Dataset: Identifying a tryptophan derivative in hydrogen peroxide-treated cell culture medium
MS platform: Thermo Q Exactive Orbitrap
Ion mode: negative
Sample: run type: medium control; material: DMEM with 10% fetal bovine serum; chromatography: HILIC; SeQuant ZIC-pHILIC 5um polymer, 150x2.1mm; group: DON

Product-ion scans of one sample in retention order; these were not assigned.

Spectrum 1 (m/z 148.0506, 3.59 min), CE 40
{"MZ": [55.8002,61.7940,86.2613,90.5494,91.5266,95.5797,100.5642],
 "h": [79,100,78,83,80,84,90]}

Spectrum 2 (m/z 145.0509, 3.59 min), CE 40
{"MZ": [88.3849,105.5588,135.8333,143.2039],
 "h": [100,100,98,96]}

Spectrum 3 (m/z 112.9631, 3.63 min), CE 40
{"MZ": [68.9946],
 "h": [100]}

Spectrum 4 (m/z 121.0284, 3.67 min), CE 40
{"MZ": [74.9085,93.0336,121.0284],
 "h": [4,5,100]}

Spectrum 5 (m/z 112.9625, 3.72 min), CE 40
{"MZ": [68.9946],
 "h": [100]}

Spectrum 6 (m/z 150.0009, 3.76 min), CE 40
{"MZ": [53.7164,53.9366,100.5177,122.0056,150.0010],
 "h": [1,1,1,1,100]}

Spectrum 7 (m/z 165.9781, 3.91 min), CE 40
{"MZ": [57.9745,79.9562,102.0337,133.8865,134.0060,165.9781],
 "h": [15,5,2,1,22,100]}

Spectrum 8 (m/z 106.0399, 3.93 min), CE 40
{"MZ": [64.0182,65.0134,85.9114,106.0400],
 "h": [23,21,5,100]}

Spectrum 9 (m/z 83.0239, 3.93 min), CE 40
{"MZ": [61.2444,83.0241],
 "h": [27,100]}

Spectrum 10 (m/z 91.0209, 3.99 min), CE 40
{"MZ": [50.0024,59.9661,70.9833,72.9548,74.9896,75.9609,91.0208],
 "h": [7,20,3,3,100,13,11]}

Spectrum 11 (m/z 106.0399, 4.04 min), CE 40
{"MZ": [58.7252,65.0133,66.0085,78.8066,80.7858,88.3850],
 "h": [4,100,10,4,4,5]}

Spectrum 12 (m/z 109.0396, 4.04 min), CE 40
{"MZ": [50.0022,58.0287,67.0291,76.8971,109.0398],
 "h": [17,21,100,23,28]}

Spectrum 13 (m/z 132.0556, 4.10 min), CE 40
{"MZ": [67.0290,91.0290,105.0450,132.0554],
 "h": [100,84,31,77]}

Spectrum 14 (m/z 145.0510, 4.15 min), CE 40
{"MZ": [51.3078,53.1472,84.5532,90.4293,107.8083,111.2976,118.0400,133.8869],
 "h": [28,24,26,29,23,25,100,23]}

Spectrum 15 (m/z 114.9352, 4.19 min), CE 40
{"MZ": [78.2940,88.3859,100.5615,114.9353],
 "h": [14,12,10,100]}

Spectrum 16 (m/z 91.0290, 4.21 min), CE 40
{"MZ": [50.0024,59.9662,74.9896,75.9612,91.0290],
 "h": [12,19,100,15,22]}

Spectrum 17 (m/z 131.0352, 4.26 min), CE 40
{"MZ": [60.0107,65.0134,89.0136,93.9234,101.0642,131.0350],
 "h": [15,45,58,14,14,100]}

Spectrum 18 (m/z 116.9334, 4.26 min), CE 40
{"MZ": [95.0259,116.9336],
 "h": [12,100]}

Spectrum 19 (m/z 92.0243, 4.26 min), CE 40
{"MZ": [53.2334,59.2205,65.0132,88.3873,92.0244],
 "h": [34,31,100,39,40]}

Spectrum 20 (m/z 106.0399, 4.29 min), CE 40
{"MZ": [65.0133,66.0085,82.2121],
 "h": [100,9,3]}

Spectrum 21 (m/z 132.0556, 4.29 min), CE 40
{"MZ": [52.3208,65.0133,106.0398],
 "h": [41,100,64]}

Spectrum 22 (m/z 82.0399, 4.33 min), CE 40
{"MZ": [56.9239,57.0506,64.9793,76.9266,77.0145],
 "h": [83,90,91,85,100]}

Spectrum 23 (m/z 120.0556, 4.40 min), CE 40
{"MZ": [54.3053,58.4536,62.7885,72.4011,74.6017],
 "h": [92,100,95,99,96]}

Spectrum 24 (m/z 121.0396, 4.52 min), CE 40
{"MZ": [52.4056,81.5909,118.3595],
 "h": [100,86,96]}

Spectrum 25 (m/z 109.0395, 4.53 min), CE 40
{"MZ": [64.7775,68.0129,69.8348,70.0707,74.3361,79.7394,82.5205,100.5576,100.5650],
 "h": [77,84,90,96,88,84,93,92,100]}

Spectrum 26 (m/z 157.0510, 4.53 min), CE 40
{"MZ": [130.0395,145.8469,157.0508],
 "h": [88,46,100]}

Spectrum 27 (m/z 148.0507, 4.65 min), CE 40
{"MZ": [52.3409,54.0147,59.1663,62.6234,64.7730,72.8855,148.0503],
 "h": [94,90,92,85,83,94,100]}

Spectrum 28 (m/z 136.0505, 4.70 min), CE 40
{"MZ": [88.3876,103.0806,107.3378,112.4478,115.4438],
 "h": [94,76,72,74,100]}

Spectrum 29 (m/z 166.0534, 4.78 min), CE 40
{"MZ": [53.9174,54.9204,79.9562,166.0534],
 "h": [9,9,70,100]}

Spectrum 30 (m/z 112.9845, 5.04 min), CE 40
{"MZ": [60.9278,68.9947,74.7285,102.2532],
 "h": [19,100,19,17]}

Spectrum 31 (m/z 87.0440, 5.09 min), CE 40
{"MZ": [54.4459,73.4208,87.0439],
 "h": [75,79,100]}

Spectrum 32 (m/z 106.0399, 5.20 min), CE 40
{"MZ": [64.0181,65.0134,71.9197,106.0399],
 "h": [19,22,4,100]}

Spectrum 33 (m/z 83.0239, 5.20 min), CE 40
{"MZ": [50.5647,50.5676,51.8285,53.3260,57.2280,58.9460,71.6484,83.0236],
 "h": [31,30,29,28,28,27,31,100]}

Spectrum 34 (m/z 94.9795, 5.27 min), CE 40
{"MZ": [51.2166,54.1326,60.8271,62.6771,75.9813,76.9689,83.2605,94.9795],
 "h": [3,3,3,3,3,100,3,50]}

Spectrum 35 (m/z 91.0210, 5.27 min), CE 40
{"MZ": [50.0024,59.9664,74.9896,75.9610],
 "h": [14,15,100,15]}

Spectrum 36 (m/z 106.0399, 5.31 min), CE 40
{"MZ": [53.6814,54.6037,64.9871,65.0134,66.0085,70.4439,70.5710],
 "h": [6,6,8,100,11,7,7]}

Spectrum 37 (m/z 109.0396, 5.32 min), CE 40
{"MZ": [51.5771,53.2404,67.0290,74.7871,79.2515,109.0396],
 "h": [24,24,100,27,24,44]}

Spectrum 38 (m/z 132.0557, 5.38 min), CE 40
{"MZ": [67.0289,80.7095,91.0292],
 "h": [70,37,100]}

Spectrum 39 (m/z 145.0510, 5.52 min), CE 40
{"MZ": [51.3073,59.6087,118.0402,138.6882],
 "h": [41,45,100,45]}

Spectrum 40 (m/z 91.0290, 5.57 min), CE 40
{"MZ": [50.0023,59.9663,74.9897,81.9143,91.0292],
 "h": [20,18,100,12,26]}

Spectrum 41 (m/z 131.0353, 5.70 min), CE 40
{"MZ": [51.6877,65.0134,78.1383,78.2949,89.0132,103.8329,131.0352],
 "h": [22,29,24,26,75,23,100]}

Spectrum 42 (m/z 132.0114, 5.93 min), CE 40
{"MZ": [58.1551,69.8356,77.3415,80.1528,91.0294,100.5653],
 "h": [68,85,70,61,100,71]}

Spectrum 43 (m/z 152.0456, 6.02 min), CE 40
{"MZ": [57.2428,63.9610,72.6703,73.3843,76.0350,108.0552],
 "h": [17,18,15,16,17,100]}

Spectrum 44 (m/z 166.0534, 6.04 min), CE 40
{"MZ": [51.9178,65.8122,76.1379,79.9562,115.3719,159.3323,166.0535],
 "h": [8,8,8,68,8,8,100]}

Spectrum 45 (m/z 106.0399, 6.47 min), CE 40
{"MZ": [57.2242,64.0182,65.0135,72.1272,100.5633,106.0400],
 "h": [6,12,24,7,9,100]}

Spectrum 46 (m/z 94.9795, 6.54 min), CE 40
{"MZ": [76.9688,94.9795],
 "h": [100,49]}

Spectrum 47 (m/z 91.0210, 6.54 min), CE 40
{"MZ": [50.0024,52.0724,59.9660,70.0542,74.9895,75.9609,91.0205],
 "h": [12,9,16,9,100,10,9]}

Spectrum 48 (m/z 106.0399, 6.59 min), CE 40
{"MZ": [51.9419,53.6657,61.9212,65.0133,82.2215],
 "h": [7,9,8,100,8]}

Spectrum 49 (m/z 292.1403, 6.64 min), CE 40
{"MZ": [70.0365,157.1289,178.1137,200.1928,210.8079],
 "h": [74,100,73,75,70]}

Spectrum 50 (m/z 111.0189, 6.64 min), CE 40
{"MZ": [70.7378,71.0101,94.9025,111.0189],
 "h": [62,53,55,100]}

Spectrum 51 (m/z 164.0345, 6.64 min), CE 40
{"MZ": [72.0079,120.0440,147.0442],
 "h": [27,21,100]}

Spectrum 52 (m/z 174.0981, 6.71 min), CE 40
{"MZ": [75.0116,133.8863,144.8978,156.0742,174.0982],
 "h": [33,7,7,100,72]}

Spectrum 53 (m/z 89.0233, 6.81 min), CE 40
{"MZ": [79.5012,89.0234],
 "h": [34,100]}

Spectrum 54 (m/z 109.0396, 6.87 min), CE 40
{"MZ": [67.0289,69.9446,85.0681,109.0392],
 "h": [100,42,43,64]}

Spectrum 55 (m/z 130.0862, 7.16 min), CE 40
{"MZ": [77.1770,80.8842,130.0864],
 "h": [12,10,100]}

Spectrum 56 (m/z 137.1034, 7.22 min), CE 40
{"MZ": [54.9881,86.9771,94.9838,137.1034],
 "h": [15,14,13,100]}

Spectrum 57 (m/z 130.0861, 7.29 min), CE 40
{"MZ": [50.7799,54.5636,55.7418,62.6787,65.4674,104.6523],
 "h": [88,97,84,100,78,81]}

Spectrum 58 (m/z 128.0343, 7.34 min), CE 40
{"MZ": [64.1967,70.6254,75.6006,76.2048,79.8324,84.1294,128.0341],
 "h": [15,20,19,18,18,16,100]}

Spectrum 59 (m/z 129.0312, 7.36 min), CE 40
{"MZ": [57.1945,78.2947,111.6727,112.5480,124.5900,129.0312],
 "h": [3,4,3,3,3,100]}

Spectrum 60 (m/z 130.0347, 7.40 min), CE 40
{"MZ": [52.2476,77.3133,100.5645,117.8045,126.7166,130.0347],
 "h": [36,38,44,43,44,100]}
